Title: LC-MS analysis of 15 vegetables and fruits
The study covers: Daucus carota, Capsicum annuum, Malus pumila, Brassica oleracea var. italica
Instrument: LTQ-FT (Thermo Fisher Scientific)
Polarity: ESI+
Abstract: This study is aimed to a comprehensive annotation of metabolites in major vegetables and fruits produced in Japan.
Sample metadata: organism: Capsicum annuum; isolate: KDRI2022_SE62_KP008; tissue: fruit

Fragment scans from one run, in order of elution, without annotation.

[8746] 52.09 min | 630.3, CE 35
613.3 <10000> | 612.3 <5093>
595.3 <4639> | 594.3 <2603>
469.3 <7773> | 468.2 <6470>
451.3 <2457> | 450.2 <2434>
433.2 <1267> | 432.2 <1102>
415.2 <1830> | 414.2 <1733>
307.2 <285> | 306.2 <717>
271.1 <389> | 270.1 <691>
252.0 <278>

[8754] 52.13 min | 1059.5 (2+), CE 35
1653.8 <3486> | 1042.7 <2847>
1024.5 <1429> | 990.2 <1866>
932.5 <914> | 916.4 <1259>
914.5 <3569> | 898.7 <10000>
844.2 <4084> | 816.7 <1087>
719.3 <1365> | 651.5 <1946>
632.3 <2881> | 631.4 <1713>
614.1 <6182>

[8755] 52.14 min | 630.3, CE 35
613.3 <10000> | 612.4 <5059>
595.3 <5811> | 594.3 <2250>
469.3 <6782> | 468.2 <5684>
451.3 <2764> | 450.2 <2412>
433.3 <1383> | 432.2 <998>
415.2 <2452> | 414.2 <1548>
409.4 <200> | 306.1 <522>
271.2 <366> | 270.2 <479>
253.1 <225> | 252.1 <250>

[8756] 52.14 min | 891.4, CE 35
831.5 <2856> | 729.3 <4155>
712.4 <709> | 642.6 <2769>
601.3 <2600> | 594.7 <10000>
561.1 <3599> | 480.5 <1938>
419.3 <2197> | 391.2 <2030>

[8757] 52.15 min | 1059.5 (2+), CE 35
1733.3 <5088> | 1093.9 <7285>
1043.9 <2285> | 1043.2 <2712>
1042.4 <10000> | 1024.3 <3577>
1016.6 <7383> | 915.8 <2367>
899.7 <2137> | 898.8 <4700>
881.3 <8882> | 879.3 <3269>
773.9 <991> | 760.4 <5249>
631.1 <1678> | 614.5 <1106>
467.4 <2710> | 316.5 <1564>

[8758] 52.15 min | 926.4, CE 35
925.7 <10000>

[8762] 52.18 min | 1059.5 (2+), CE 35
1042.6 <10000> | 1016.5 <4219>
973.2 <4189> | 898.5 <7437>
897.6 <3274> | 896.3 <3804>
794.2 <1407> | 752.3 <2954>
710.4 <2351> | 649.6 <6455>
634.7 <2964> | 614.5 <5732>
596.6 <6089>

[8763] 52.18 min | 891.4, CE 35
873.6 <7026> | 857.5 <2512>
845.4 <2273> | 831.5 <5371>
822.8 <2751> | 641.3 <6533>
619.4 <2274> | 605.4 <10000>
564.4 <4419>

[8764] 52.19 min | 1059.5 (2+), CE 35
1920.5 <2654> | 1043.4 <9961>
1042.5 <10000> | 1017.4 <4819>
1016.5 <1220> | 1001.7 <2128>
896.8 <1487> | 896.2 <4944>
880.3 <9043> | 644.3 <1398>
630.7 <3628> | 612.9 <2164>
595.1 <1310> | 563.1 <1219>
468.1 <1946> | 451.1 <1416>
450.3 <2477> | 408.5 <1059>

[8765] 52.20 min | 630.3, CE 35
613.4 <10000> | 612.3 <7046>
595.3 <5850> | 594.3 <3333>
469.3 <6553> | 468.2 <7285>
451.2 <2939> | 450.3 <2773>
433.2 <1176> | 432.2 <1004>
415.3 <1730> | 414.2 <1993>
307.0 <306> | 306.1 <641>
271.2 <409> | 270.2 <768>
253.2 <204> | 252.2 <452>

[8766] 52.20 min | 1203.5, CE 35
1158.4 <10000> | 1023.8 <6294>
752.6 <5259>

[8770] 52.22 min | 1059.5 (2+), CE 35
1042.3 <1874> | 1015.4 <10000>
914.4 <1962> | 898.4 <9409>
470.3 <1586> | 468.3 <9956>
450.2 <4004> | 331.3 <2983>

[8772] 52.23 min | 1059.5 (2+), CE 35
1042.3 <10000> | 974.6 <3965>
915.7 <3875> | 914.6 <7847>
899.3 <3340> | 897.3 <3281>
896.2 <2413> | 887.9 <1537>
857.4 <7368> | 829.6 <7524>
752.4 <1682> | 677.6 <4016>
614.1 <6543> | 468.1 <5903>
466.3 <7983> | 397.5 <1683>

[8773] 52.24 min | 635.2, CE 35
618.3 <8354> | 617.2 <9170>
607.0 <3918> | 580.8 <10000>
562.3 <7783> | 500.3 <4182>
488.7 <8091> | 473.5 <5996>
472.7 <4038> | 471.3 <4280>
454.3 <8496> | 453.4 <6982>
447.2 <5444> | 427.5 <4514>
374.3 <7192> | 364.2 <8501>
317.1 <5005> | 280.8 <8037>

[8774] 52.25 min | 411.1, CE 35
393.5 <10000> | 392.3 <3157>
375.4 <1608> | 374.5 <695>
369.5 <1085> | 348.1 <811>
331.2 <1038> | 323.1 <782>
319.3 <969> | 297.2 <1246>
274.1 <829> | 266.9 <1069>
253.3 <1361> | 244.3 <762>
229.3 <1964> | 225.1 <1086>
204.2 <846> | 184.9 <732>

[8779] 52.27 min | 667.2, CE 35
649.2 <1957> | 648.4 <1895>
581.2 <457> | 577.3 <751>
549.5 <515> | 535.2 <9834>
521.1 <611> | 505.2 <609>
504.3 <471> | 491.4 <516>
449.1 <492> | 447.1 <463>
365.4 <626> | 363.1 <778>
287.1 <10000> | 257.0 <463>
205.1 <450> | 197.0 <568>

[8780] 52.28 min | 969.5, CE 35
662.3 <4412> | 535.2 <10000>

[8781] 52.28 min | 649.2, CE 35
631.2 <3162> | 630.3 <2494>
562.4 <3657> | 541.1 <2189>
535.5 <1497> | 503.0 <2588>
487.3 <1641> | 469.2 <1431>
408.9 <3184> | 406.8 <1625>
376.5 <1377> | 367.1 <1257>
348.9 <3149> | 347.2 <10000>
340.8 <1777> | 323.0 <2262>
285.1 <2776> | 271.1 <1387>

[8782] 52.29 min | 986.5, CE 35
968.4 <4321> | 925.7 <4072>
831.5 <10000> | 698.3 <4392>
519.5 <3462> | 375.1 <9111>

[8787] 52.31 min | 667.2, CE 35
649.5 <1065> | 648.6 <945>
567.2 <244> | 551.4 <499>
543.5 <565> | 540.3 <814>
535.2 <2578> | 529.0 <293>
491.0 <345> | 489.5 <343>
468.6 <287> | 449.0 <801>
371.2 <236> | 347.2 <495>
343.6 <352> | 310.3 <227>
287.1 <10000> | 264.9 <269>

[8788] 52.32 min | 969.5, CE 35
969.7 <10000> | 807.1 <2847>
737.1 <6162> | 617.6 <4897>

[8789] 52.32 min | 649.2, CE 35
631.5 <2495> | 630.8 <10000>
621.2 <2019> | 524.3 <3064>
503.2 <2527> | 487.3 <3953>
470.6 <2098> | 450.2 <1941>
427.1 <1426> | 409.0 <4819>
378.2 <1893> | 366.7 <5161>
365.3 <1464> | 349.0 <6392>
347.2 <4629> | 306.8 <2084>
281.1 <1511> | 227.4 <1506>

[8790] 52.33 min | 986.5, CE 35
986.6 <8271> | 968.8 <10000>
950.6 <3262> | 942.5 <3792>
762.5 <5449> | 557.5 <4663>
540.4 <2200> | 501.3 <3464>

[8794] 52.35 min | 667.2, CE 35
655.2 <2458> | 581.0 <674>
548.7 <602> | 535.3 <567>
534.7 <1780> | 504.4 <2133>
448.9 <1047> | 439.4 <1420>
369.5 <1207> | 365.2 <1318>
363.0 <615> | 358.9 <632>
353.6 <1195> | 343.0 <825>
313.0 <582> | 301.0 <1005>
287.2 <10000> | 231.3 <605>

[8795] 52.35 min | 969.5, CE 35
889.9 <10000>

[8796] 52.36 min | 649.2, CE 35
631.3 <8521> | 576.2 <1254>
564.6 <1249> | 562.3 <2045>
504.2 <2852> | 503.1 <10000>
485.9 <1752> | 470.0 <1630>
468.7 <1661> | 451.1 <2059>
450.5 <2551> | 439.1 <2522>
427.1 <3562> | 409.0 <6709>
367.1 <2263> | 349.2 <4148>
347.2 <4927> | 303.0 <1459>

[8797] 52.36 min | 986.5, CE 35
968.9 <10000>

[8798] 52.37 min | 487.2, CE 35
469.7 <526> | 468.8 <3994>
459.5 <910> | 427.5 <443>
366.1 <417> | 359.3 <384>
325.0 <10000> | 319.0 <592>
318.2 <1569> | 317.3 <1180>
292.9 <560> | 289.0 <1176>
231.1 <377> | 221.1 <567>
179.0 <381> | 176.9 <472>
162.8 <1392> | 144.7 <648>

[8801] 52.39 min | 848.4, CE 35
830.5 <690> | 829.9 <928>
742.3 <748> | 741.4 <1213>
734.9 <1019> | 702.1 <2458>
686.4 <723> | 648.3 <579>
632.5 <919> | 629.6 <928>
560.2 <3469> | 540.2 <539>
432.1 <775> | 414.3 <10000>
398.2 <2301> | 301.3 <594>
291.1 <544> | 251.9 <3250>

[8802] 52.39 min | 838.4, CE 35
838.7 <276> | 820.4 <1855>
810.4 <285> | 802.1 <531>
752.3 <339> | 691.8 <832>
676.6 <441> | 595.6 <370>
569.1 <358> | 496.3 <965>
460.3 <428> | 410.3 <10000>
407.5 <213> | 394.4 <296>
292.9 <345> | 289.3 <384>
271.2 <433>

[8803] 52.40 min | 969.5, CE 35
953.4 <10000> | 908.5 <4734>
876.6 <1440> | 808.6 <3970>
646.0 <1836> | 414.2 <1837>

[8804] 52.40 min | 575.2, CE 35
566.3 <1859> | 557.3 <5952>
556.4 <10000> | 539.3 <4595>
529.9 <2026> | 494.5 <1584>
429.4 <2474> | 413.0 <4050>
412.3 <7695> | 411.6 <2993>
393.4 <2473> | 375.3 <1721>
316.8 <1836> | 276.3 <2080>
267.1 <1899> | 263.3 <1935>
225.1 <1711> | 203.0 <2092>

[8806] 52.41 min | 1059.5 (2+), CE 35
1704.4 <3032> | 1438.7 <4827>
1043.3 <2810> | 1024.6 <1616>
1015.7 <7007> | 977.1 <10000>
914.1 <1744> | 880.6 <2131>
614.5 <6499> | 468.5 <4438>

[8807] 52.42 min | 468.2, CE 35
450.2 <10000> | 432.2 <2925>
414.3 <920> | 306.1 <3030>
288.1 <813> | 270.1 <994>
252.1 <240> | 144.0 <475>

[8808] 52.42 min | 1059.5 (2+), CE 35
1059.5 <7334> | 1015.1 <2739>
765.5 <3262> | 567.3 <10000>

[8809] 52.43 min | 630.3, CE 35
612.2 <10000> | 594.3 <5215>
468.2 <7812> | 450.2 <3352>
432.2 <1279> | 414.3 <2378>
306.2 <819> | 288.1 <233>
270.2 <702> | 252.2 <287>

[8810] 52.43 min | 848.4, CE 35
830.6 <2822> | 768.0 <1010>
741.1 <3018> | 735.3 <1527>
734.1 <919> | 717.4 <1458>
702.3 <1156> | 686.3 <839>
661.2 <1120> | 570.2 <823>
519.2 <806> | 501.2 <977>
414.2 <10000> | 413.0 <981>
385.1 <872> | 300.1 <2266>
291.2 <1083> | 252.0 <3628>

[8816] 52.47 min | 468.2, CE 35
450.3 <10000> | 432.2 <3184>
414.2 <842> | 306.1 <4517>
288.2 <809> | 270.1 <727>
246.1 <261> | 144.0 <790>

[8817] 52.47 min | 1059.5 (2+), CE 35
1042.4 <2979> | 1016.1 <1567>
1006.8 <2993> | 973.7 <10000>
914.2 <2725> | 898.0 <1908>
835.1 <1973> | 777.6 <1884>
769.3 <884> | 569.5 <2196>
445.2 <1488>

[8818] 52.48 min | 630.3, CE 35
612.3 <10000> | 594.3 <5508>
468.2 <8608> | 450.2 <3933>
432.2 <1407> | 414.3 <2096>
408.3 <218> | 306.2 <707>
288.1 <215> | 270.2 <733>
252.2 <388>

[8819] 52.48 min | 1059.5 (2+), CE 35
973.6 <7495> | 946.5 <3655>
897.6 <10000> | 505.5 <2063>
468.0 <3645>

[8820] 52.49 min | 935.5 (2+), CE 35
444.9 <6592> | 412.4 <5342>
347.0 <10000>

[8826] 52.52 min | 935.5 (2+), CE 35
876.5 <4062> | 731.2 <10000>
521.1 <3403>

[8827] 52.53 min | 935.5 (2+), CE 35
937.1 <10000> | 935.3 <9121>
632.6 <4646> | 608.3 <3489>
345.5 <3232>

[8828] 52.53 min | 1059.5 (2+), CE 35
1059.3 <10000> | 1018.1 <2485>
915.1 <3689> | 806.8 <3027>
595.2 <2891>

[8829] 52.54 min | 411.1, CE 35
396.3 <1427> | 393.4 <10000>
392.6 <9888> | 375.3 <3203>
369.7 <1026> | 351.2 <1317>
339.4 <3003> | 337.2 <1613>
303.3 <1125> | 302.4 <1379>
297.2 <2441> | 289.3 <1583>
254.9 <1868> | 239.3 <1565>
229.3 <1284> | 215.2 <1155>
209.0 <1549> | 205.2 <1448>

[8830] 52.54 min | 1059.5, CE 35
1015.4 <10000> | 897.8 <8018>

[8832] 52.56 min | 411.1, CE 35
393.1 <10000> | 392.2 <1981>
365.1 <1516> | 352.4 <1234>
337.6 <794> | 322.9 <880>
317.9 <1379> | 309.3 <1426>
306.5 <1093> | 297.2 <1326>
293.3 <813> | 283.2 <981>
231.2 <1633> | 227.1 <978>
211.1 <2473> | 173.1 <2106>
158.9 <1107> | 133.0 <1013>

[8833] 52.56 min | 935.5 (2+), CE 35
873.6 <10000> | 773.8 <5625>
454.3 <6846>

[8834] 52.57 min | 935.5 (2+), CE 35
890.9 <5752> | 874.5 <5132>
648.4 <3225> | 632.3 <10000>
615.4 <3508> | 573.5 <6323>

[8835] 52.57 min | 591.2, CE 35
591.0 <2469> | 572.4 <10000>
563.5 <1836> | 554.4 <3103>
476.6 <2507> | 455.3 <1201>
439.5 <2358> | 429.4 <1141>
417.3 <2152> | 409.0 <1946>
393.2 <1307> | 381.3 <1305>
367.4 <1830> | 348.5 <1775>
253.1 <1788> | 227.2 <1147>
225.1 <1846> | 223.2 <1365>

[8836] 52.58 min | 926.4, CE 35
764.7 <10000> | 730.4 <1934>
639.4 <2214>

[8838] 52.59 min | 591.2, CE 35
573.6 <9272> | 572.4 <6299>
555.3 <4429> | 515.4 <5210>
475.6 <6143> | 444.2 <3772>
438.4 <6323> | 421.4 <10000>
411.4 <9810> | 322.2 <4077>
315.1 <5796> | 294.0 <6572>
284.3 <7412> | 275.2 <3501>
241.3 <4585> | 227.2 <5210>
206.9 <3938> | 174.9 <5186>

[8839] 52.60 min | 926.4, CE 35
926.3 <10000> | 788.6 <4556>
721.3 <3376> | 592.2 <1693>

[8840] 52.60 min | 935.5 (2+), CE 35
935.6 <4158> | 917.7 <2993>
900.6 <9102> | 892.3 <6729>
859.4 <3137> | 732.2 <2627>
671.0 <3345> | 633.5 <6934>
632.6 <5713> | 631.3 <8296>
630.5 <4177> | 612.3 <2036>
600.0 <4514> | 584.2 <7573>
471.6 <1788> | 322.3 <10000>

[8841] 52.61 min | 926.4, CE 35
728.3 <10000> | 717.6 <5674>

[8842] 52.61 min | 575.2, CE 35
557.2 <4097> | 556.2 <1805>
552.4 <2356> | 465.4 <1454>
460.5 <1797> | 453.3 <1743>
429.1 <3477> | 412.2 <10000>
411.0 <2185> | 393.4 <1603>
365.2 <2408> | 337.6 <1433>
325.2 <2372> | 317.3 <1654>
313.3 <1722> | 283.2 <2971>
248.6 <2612> | 205.0 <2812>

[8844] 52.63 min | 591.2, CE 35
574.5 <4363> | 573.3 <5874>
572.4 <10000> | 555.5 <2108>
474.3 <1658> | 458.6 <2177>
443.0 <2605> | 411.4 <1582>
383.2 <1868> | 363.7 <2390>
291.4 <1548> | 284.5 <1964>
267.1 <2234> | 244.4 <1270>
242.4 <2517> | 239.2 <2861>
227.3 <3926> | 214.2 <2063>

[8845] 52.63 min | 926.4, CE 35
909.4 <3386> | 889.8 <6138>
883.5 <10000> | 729.1 <7847>
346.9 <6030>

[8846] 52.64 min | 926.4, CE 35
881.8 <4795> | 879.3 <6240>
869.0 <7617> | 765.5 <10000>
696.8 <4604> | 581.1 <2336>
393.0 <7222>

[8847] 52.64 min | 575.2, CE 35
557.3 <7627> | 556.3 <10000>
547.1 <2913> | 538.0 <2588>
520.7 <2793> | 500.3 <4644>
487.9 <3464> | 429.2 <2761>
412.4 <2418> | 393.7 <2437>
381.2 <2751> | 367.2 <3303>
354.4 <3438> | 343.0 <2681>
298.3 <4436> | 287.2 <2352>
240.2 <2729> | 174.2 <2507>

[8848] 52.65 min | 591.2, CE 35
574.5 <5190> | 573.4 <7837>
429.4 <3792> | 410.3 <3306>
401.4 <3621> | 382.9 <3972>
365.3 <3860> | 363.3 <10000>
317.2 <5015> | 312.0 <2837>
299.3 <3181> | 283.3 <5298>
282.2 <4075> | 213.3 <3079>
205.9 <4514> | 197.2 <2856>
187.1 <3232> | 186.0 <5864>

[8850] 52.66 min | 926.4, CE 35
874.2 <10000> | 869.3 <3093>
806.8 <6294> | 793.8 <4495>
669.5 <4265> | 653.3 <4961>
633.5 <2646> | 613.2 <2878>
602.5 <2646> | 493.4 <7500>

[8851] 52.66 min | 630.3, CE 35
612.3 <10000> | 594.3 <5332>
468.3 <8403> | 450.2 <3455>
432.2 <1617> | 414.3 <2961>
408.3 <237> | 306.2 <593>
270.2 <898> | 252.1 <201>

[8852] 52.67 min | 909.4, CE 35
891.2 <9312> | 827.9 <3691>
747.8 <10000> | 681.4 <3318>
468.5 <2076> | 418.3 <2196>
345.2 <3064> | 304.3 <3589>

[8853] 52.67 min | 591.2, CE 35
476.8 <6313> | 470.6 <4062>
449.3 <7598> | 446.5 <7969>
445.7 <9980> | 443.3 <10000>
428.5 <7085> | 426.9 <4668>
425.4 <3184> | 419.4 <4333>
389.1 <3318> | 343.4 <6074>
285.2 <3179> | 271.3 <3743>
252.8 <5713> | 239.2 <3926>
228.2 <8228> | 205.4 <3440>

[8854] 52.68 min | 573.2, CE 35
555.5 <5542> | 554.6 <10000>
484.0 <2230> | 434.9 <3181>
380.4 <2284> | 364.3 <2485>
349.4 <4338> | 325.0 <2247>
318.3 <2698> | 317.1 <2415>
306.5 <2206> | 305.2 <3560>
293.4 <3162> | 289.1 <3567>
278.2 <4036> | 224.9 <2126>
223.2 <4541> | 210.0 <2118>

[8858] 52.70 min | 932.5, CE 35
914.5 <375> | 888.5 <567>
870.4 <217> | 770.4 <697>
630.3 <10000> | 628.3 <501>
614.3 <368> | 613.2 <572>
612.2 <1719> | 594.3 <621>
570.2 <236> | 569.2 <339>
468.3 <1945> | 450.3 <341>
414.3 <283>

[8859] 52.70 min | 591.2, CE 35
574.2 <8496> | 573.4 <5190>
495.8 <6045> | 447.1 <3599>
439.3 <3867> | 428.5 <5581>
427.4 <4431> | 410.5 <2837>
406.0 <4702> | 393.5 <6172>
342.4 <2717> | 339.3 <10000>
301.2 <4585> | 284.3 <7344>
268.4 <2715> | 251.0 <5288>
203.2 <6758> | 189.9 <2842>

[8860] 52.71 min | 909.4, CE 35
836.6 <10000> | 824.3 <3108>
279.1 <3401>

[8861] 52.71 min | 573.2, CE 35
555.2 <10000> | 528.5 <5337>
511.3 <4263> | 483.4 <5981>
457.2 <3975> | 455.0 <5225>
413.6 <4331> | 409.3 <4287>
393.2 <3613> | 350.3 <3691>
280.4 <3806> | 253.1 <4778>
243.2 <6353> | 240.3 <5981>
228.1 <3735> | 199.0 <3992>
192.5 <7373> | 188.4 <7524>

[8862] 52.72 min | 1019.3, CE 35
978.5 <768> | 975.3 <1355>
941.2 <1337> | 938.5 <10000>
857.5 <2244> | 770.2 <1256>
652.1 <1445> | 630.4 <772>
527.3 <768> | 525.3 <2668>
505.6 <952> | 490.5 <1631>
469.3 <2876> | 468.2 <4844>
466.4 <1805> | 450.3 <2123>
408.1 <1375> | 347.3 <803>

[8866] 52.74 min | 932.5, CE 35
914.4 <394> | 888.5 <488>
770.5 <900> | 630.4 <10000>
628.3 <407> | 614.3 <297>
613.2 <444> | 612.3 <1903>
594.3 <532> | 570.4 <203>
569.3 <432> | 468.3 <1851>
450.3 <447> | 414.3 <420>

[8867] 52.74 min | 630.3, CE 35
613.3 <10000> | 612.3 <8081>
595.3 <6216> | 594.3 <5132>
469.3 <7246> | 468.2 <9727>
451.2 <2839> | 450.3 <3457>
433.3 <1190> | 432.2 <1442>
415.3 <2330> | 414.3 <2532>
408.3 <302> | 307.2 <251>
306.2 <822> | 271.2 <358>
270.2 <853> | 252.1 <419>
